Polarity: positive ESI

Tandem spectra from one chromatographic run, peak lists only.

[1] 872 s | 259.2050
mz = 251.9110 253.9048 233.9004 210.8818 254.9002 235.8937 246.9067 228.8968 116.9693 236.8682 115.9618 246.0035 255.9000 226.1775 251.9266 189.9924 210.9288 94.9440
RelativeIntensity = 1000 715 561 495 421 369 327 271 229 220 210 210 187 168 168 159 154 150

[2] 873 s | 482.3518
mz = 341.3053 464.3159 343.3144 310.3080 216.0621 341.3383 341.3483 311.3071 342.3088 464.2964 401.4430 421.2689 464.3557 116.9917 271.8016 342.2957 317.8286 249.8511
RelativeIntensity = 1000 170 90 84 80 72 72 65 64 62 59 59 59 56 56 56 55 52

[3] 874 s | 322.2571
mz = 290.2091 164.1106 290.2307 279.0861 164.1363 97.0950 174.9961 291.2155 208.9969 203.1319 89.0568 192.1253 280.9283 178.0880 302.2713 317.8994 210.1292 265.9017
RelativeIntensity = 1000 710 306 278 262 234 234 210 202 175 171 147 143 139 139 131 127 127

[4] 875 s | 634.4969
mz = 618.4058 617.4271 634.5020 617.3990 184.0752 614.3822 594.1622 265.1807 492.3958 349.8307 529.7692 612.0092 175.0835 184.0907 192.0107 313.2656 344.7982 614.2076
RelativeIntensity = 1000 663 654 625 558 423 414 346 337 327 327 317 308 298 298 298 298 298

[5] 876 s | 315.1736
mz = 251.9098 151.9399 269.8740 312.3600 210.8878 274.9260 265.1483 147.1096 298.1284 137.0910 313.3199 83.0495 163.1449 260.8609 95.0858 134.0042 240.8500 274.0789
RelativeIntensity = 1000 548 490 452 404 404 394 375 346 327 327 308 298 298 288 288 288 288

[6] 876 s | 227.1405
mz = 116.9713 150.9582 148.9594 132.9657 143.9591 133.9730 133.9819 179.9786 119.9701 180.1712 131.9442 150.9781 117.9773 161.9718 116.9933 136.9602 163.9568 97.9492
RelativeIntensity = 1000 864 827 618 491 482 464 455 427 418 327 327 291 282 264 264 264 255

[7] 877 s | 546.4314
mz = 529.3679 530.3702 89.0590 531.3754 403.2372 531.3594 175.0369 404.2193 121.0633 177.1072 235.1341 292.2397 204.1433 529.3232 531.3303 450.9860 225.8999 432.7391
RelativeIntensity = 1000 712 415 352 277 249 221 217 206 206 202 194 178 178 178 170 150 150

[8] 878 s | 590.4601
mz = 315.1537 301.1402 573.3961 317.1960 299.1826 149.0208 574.4035 323.1864 177.1292 291.2375 447.2523 173.0384 573.1837 188.0099 454.1845 89.0583 179.1601 132.9607
RelativeIntensity = 1000 424 411 314 214 204 184 159 149 146 146 139 139 123 123 120 120 117

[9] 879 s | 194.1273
mz = 135.0424 133.0660 107.0490 105.0679 123.9637 135.0589 154.9312 184.9953 192.1317 136.0462 77.0448 109.1005 89.0366 89.0554 122.0896 106.0726 162.0907 94.0437
RelativeIntensity = 1000 790 686 415 170 144 101 92 92 84 78 78 75 75 75 72 72 63

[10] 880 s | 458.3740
mz = 315.1778 441.3181 121.0633 227.1260 333.1708 133.0855 432.7495 140.0643 335.2462 316.2042 308.9737 316.1823 287.8210 291.2290 205.1178 209.1150 92.0635 287.8494
RelativeIntensity = 1000 559 468 368 338 329 242 238 221 212 203 195 190 190 160 160 151 151

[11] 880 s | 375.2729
mz = 328.2692 115.0871 291.9493 351.8386 327.8375 359.3071 332.8951 237.1628 202.9857 158.0218 210.1403 341.0648 117.9573 123.0692 191.9026 313.8132 177.9839 330.7932
RelativeIntensity = 1000 725 663 613 575 562 537 475 462 450 450 412 400 400 400 400 387 387

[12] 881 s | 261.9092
mz = 233.9007 201.0057 235.8951 238.8791 256.8748 251.9109 132.9721 209.9076 116.9867 192.0179 251.9021 214.8765 257.9049 260.2432 233.1580 234.8957 112.9555 176.0733
RelativeIntensity = 1000 722 711 689 689 666 644 555 544 489 467 456 411 400 378 378 367 367

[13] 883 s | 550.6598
mz = 184.0702 298.3452 139.0780 298.3732 299.3506 486.7354 449.2273 548.3340 211.1423 466.1738 225.0026 287.2264 381.0454 403.7509 281.2671 135.0820 276.0160 202.0446
RelativeIntensity = 1000 975 369 325 288 288 250 244 219 219 212 212 212 212 206 200 200 194

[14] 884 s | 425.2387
mz = 365.1895 239.1460 281.1447 281.1254 365.2137 308.8144 358.8182 177.1190 139.0679 156.0402 405.0520 162.9592 210.1226 279.0226 301.8031 327.1615 396.2275 185.1370
RelativeIntensity = 1000 334 275 270 257 212 203 171 167 162 158 149 149 149 144 144 144 140

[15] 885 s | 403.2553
mz = 185.0801 217.0341 129.0187 157.0146 259.1579 139.0130 186.0801 185.1099 358.8227 369.8168 353.8295 111.0043 320.8449 139.0011 378.8089 385.0760 340.8485 329.8320
RelativeIntensity = 1000 258 235 179 151 115 94 74 74 72 64 62 60 59 59 57 55 49

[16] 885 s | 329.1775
mz = 263.8954 262.8972 213.1236 282.9019 293.2383 230.8910 260.8813 185.0827 264.8932 252.9068 281.8999 163.1488 244.8889 264.8792 216.8932 188.1149 201.1318 218.8727
RelativeIntensity = 1000 536 529 348 348 319 319 312 312 275 268 254 254 254 246 239 239 239

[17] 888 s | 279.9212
mz = 149.0227 219.0546 201.0456 121.0291 150.0254 149.0519 167.0348
RelativeIntensity = 1000 126 94 87 72 58 55

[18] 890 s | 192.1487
mz = 135.0426 105.0690 133.0675 107.0482 106.0720 108.9039 123.9641 90.0480 135.0660 81.0348 104.0485 102.0609 122.0371 105.0832 187.9659 78.0329 131.0664 103.0500
RelativeIntensity = 1000 717 581 461 231 220 168 143 136 112 101 98 98 94 94 91 91 87

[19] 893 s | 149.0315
mz = 123.9638 121.0279 121.0368 121.0549 123.9752 84.0424 116.9710 93.0665 94.9604 98.0432 132.0814 93.0340 109.0686 123.9863 146.9742 133.0773 108.9008 124.9683
RelativeIntensity = 1000 853 446 200 200 161 138 118 108 102 89 85 85 82 82 79 72 72

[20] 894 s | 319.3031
mz = 89.0598 133.0816 209.8742 232.2053 207.1288 117.9607 263.9135 145.9922 236.2467 85.1044 270.8748 279.9389 105.0707 129.0883 133.0278 208.0618 234.9051 259.0469
RelativeIntensity = 1000 450 282 262 248 221 215 208 201 195 195 195 188 188 188 188 188 188

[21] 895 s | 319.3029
mz = 89.0590 253.9095 163.0563 220.0679 237.1605 271.1974 133.0861 133.0967 220.8907 257.2244 127.1114 191.1674 90.9652 151.0986 285.9178 317.2804 239.9126 250.0883
RelativeIntensity = 1000 415 390 301 301 301 293 293 285 285 276 276 260 260 260 260 252 244

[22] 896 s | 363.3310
mz = 251.0452 251.0800 252.0507 152.0629 233.0378 168.0590 327.2225 153.0705 91.0549 194.9754 361.2407 311.9557 147.0670 195.1267 361.2116 219.0584 269.0588 311.2396
RelativeIntensity = 1000 184 160 153 143 83 62 54 53 51 49 47 46 46 44 43 43 43

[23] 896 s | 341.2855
mz = 339.2826 339.2968 301.1442 261.8654 339.2766 297.8842 297.9408 217.0534 129.0692 149.1292 261.0217 284.0622 328.8278 305.1339 190.9008 277.9038 103.0360 186.9808
RelativeIntensity = 1000 946 784 757 662 649 513 500 473 473 459 459 459 446 432 405 392 392

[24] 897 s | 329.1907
mz = 230.8876 327.2269 263.8942 329.1949 170.0682 173.9995 135.9660 200.1452 275.2028 199.0724 281.8888 283.2166 306.0465 327.2585 189.0820 201.9685 263.9259 276.9196
RelativeIntensity = 1000 967 883 784 617 600 583 583 583 533 533 533 533 533 517 517 517 517

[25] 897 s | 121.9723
mz = 106.0651 93.0281 105.0675 108.0748 108.0669 95.0694 101.9450 102.0795 95.0619
RelativeIntensity = 1000 784 757 757 730 703 460 379 189

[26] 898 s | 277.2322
mz = 149.0229 219.0556 121.0297 151.1124 109.1010 107.0856 201.0452 115.0713 163.1117 105.0700 93.0665 269.9311 171.0428 135.1301 121.0414 145.1057 249.2611 152.1164
RelativeIntensity = 1000 591 191 127 117 102 101 81 80 75 64 64 60 57 47 47 47 46

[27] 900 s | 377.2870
mz = 133.0867 375.2514 195.1220 251.0479 363.3101 153.0676 297.2391 327.1948 375.3029 281.0516 95.0858 169.0655 215.1855 285.2581 301.9308 118.0887 169.1949 217.9813
RelativeIntensity = 1000 920 645 540 403 395 379 315 315 282 274 266 266 266 266 258 258 258

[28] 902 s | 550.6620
mz = 550.6624 298.3474 296.3360 239.1792 548.3075 548.3932 331.2167 548.7661 299.3456 484.9916 132.9872 303.0145 534.3810 305.1714 329.1666 385.2926 243.1529 261.1652
RelativeIntensity = 1000 572 95 69 62 53 43 43 42 42 41 41 41 39 38 38 37 37

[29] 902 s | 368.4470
mz = 227.1294 268.2620 308.9591 197.0688 243.2269 149.0564 306.8692 339.1672 101.0751 161.0070 224.8810 333.2340 366.1102 193.0665 285.8971 337.2028 105.0738 183.0724
RelativeIntensity = 1000 880 680 660 660 640 640 640 620 620 620 620 620 600 600 600 580 580

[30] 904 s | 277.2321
mz = 149.0227 219.0542 201.0475 173.0477 133.0226 134.0592 275.1089 253.9003 121.0617 201.0754
RelativeIntensity = 1000 235 87 66 62 57 52 49 42 42
